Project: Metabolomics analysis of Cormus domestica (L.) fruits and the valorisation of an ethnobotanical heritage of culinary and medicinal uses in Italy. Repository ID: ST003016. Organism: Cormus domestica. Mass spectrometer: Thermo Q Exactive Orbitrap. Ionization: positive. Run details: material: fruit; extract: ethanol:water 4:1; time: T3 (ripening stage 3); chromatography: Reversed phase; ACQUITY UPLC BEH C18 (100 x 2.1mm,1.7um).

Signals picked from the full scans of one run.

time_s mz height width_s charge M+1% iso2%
622 313.177 3.2e6 2 1 17 -
622 277.214 1.9e6 2 1 22 -
622 179.070 1.2e6 3 - - -
622 280.263 1.1e6 3 - - -
622 325.235 2.1e6 2 1 21 -
622 326.200 1.1e6 2 - - -
622 375.250 2.0e6 2 1 22 -
622 149.023 1.5e6 6 - - -
622 427.245 9.2e5 2 - - -
623 367.281 8.1e6 4 1 20 -
623 425.287 4.9e6 2 1 21 -
623 253.213 4.1e6 2 1 16 -
623 141.958 1.2e6 2 - - -
623 421.340 1.0e6 2 - - -
623 399.358 9.4e5 2 - - -
623 493.328 2.1e6 2 1 31 -
623 371.219 9.8e5 3 - - -
624 149.023 1.5e6 2 - - -
624 279.232 1.4e6 2 - - -
624 374.302 1.0e6 3 - - -
624 439.303 1.9e6 2 1 20 -
624 275.258 2.4e6 2 1 19 -
624 629.402 1.9e6 3 1 40 -
624 377.302 1.4e6 2 1 24 -
625 295.263 1.7e6 6 1 21 -
625 439.266 1.3e6 2 1 30 -
625 467.298 1.3e6 2 1 32 -
625 141.958 1.4e6 3 - - -
625 424.363 1.2e6 3 1 29 -
625 380.337 1.2e6 2 - - -
625 319.284 1.2e6 2 - - -
625 336.310 1.2e6 2 - - -
625 385.292 8.3e6 3 1 21 -
625 429.318 6.0e6 2 1 24 -
625 677.371 1.9e6 2 1 38 -
626 473.344 3.9e6 2 1 27 -
626 465.282 3.7e6 4 1 29 -
626 517.370 2.2e6 3 1 26 -
626 468.389 1.3e6 2 1 25 -
626 561.396 1.3e6 3 1 32 -
626 512.415 1.2e6 3 1 31 -
626 605.422 9.0e5 3 - - -
626 679.417 1.2e6 2 1 47 -
626 361.234 2.3e6 2 1 23 -
626 307.226 1.3e6 3 - - -
627 357.203 4.1e6 3 1 22 -
627 267.229 1.5e6 5 - - -
627 305.245 1.3e6 6 1 24 -
627 309.240 1.1e6 3 - - -
627 125.986 4.1e6 31 - - -
627 346.271 2.6e6 2 1 20 -
627 279.231 1.2e6 3 - - -
628 315.252 3.6e6 2 1 19 -
628 357.224 9.3e5 2 - - -
628 311.305 3.6e6 2 1 17 -
628 149.023 1.9e6 21 - - -
628 162.992 1.0e6 14 - - -
628 392.177 2.2e6 2 1 19 -
628 198.185 1.7e6 2 - - -
628 196.169 1.4e6 2 - - -
628 156.138 1.4e6 3 - - -
629 388.182 5.7e6 2 1 21 53
629 245.226 5.7e6 2 1 17 -
629 348.238 4.0e6 2 1 29 15
629 339.337 2.9e6 2 1 30 -
629 380.187 2.2e6 2 - - -
629 432.203 2.0e6 2 1 27 -
629 184.169 1.9e6 2 - - -
629 75.560 1.8e6 2 - - -
629 438.220 1.7e6 2 - - -
629 170.154 1.6e6 2 - - -
629 141.958 1.3e6 6 - - -
629 431.349 1.3e6 4 - - -
629 210.185 1.3e6 2 - - -
629 142.122 1.2e6 2 - - -
629 643.472 1.2e6 2 - - -
629 382.188 1.1e6 2 - - -
629 109.101 1.1e6 3 - - -
629 224.201 1.0e6 2 - - -
629 70.065 1.0e6 2 - - -
629 500.191 9.1e5 2 - - -
629 182.154 9.0e5 2 - - -
629 491.334 1.1e6 3 - - -
629 535.360 9.9e5 3 - - -
629 623.412 9.2e5 2 - - -
629 559.131 9.2e5 2 - - -
630 350.326 2.0e6 4 - - -
630 663.464 1.9e6 5 1 40 -
630 151.096 1.3e6 4 - - -
630 387.253 1.1e6 5 2 44 -
630 707.490 1.0e6 5 - - -
630 409.266 1.0e6 5 - - -
630 531.386 5.9e6 5 1 32 -
630 526.431 4.4e6 5 1 36 -
630 394.352 4.0e6 4 1 31 -
630 575.412 4.0e6 6 1 36 -
630 570.457 3.1e6 5 1 33 -
630 619.438 2.8e6 5 - - -
630 377.326 2.1e6 4 1 25 -
630 614.483 2.0e6 5 1 38 -
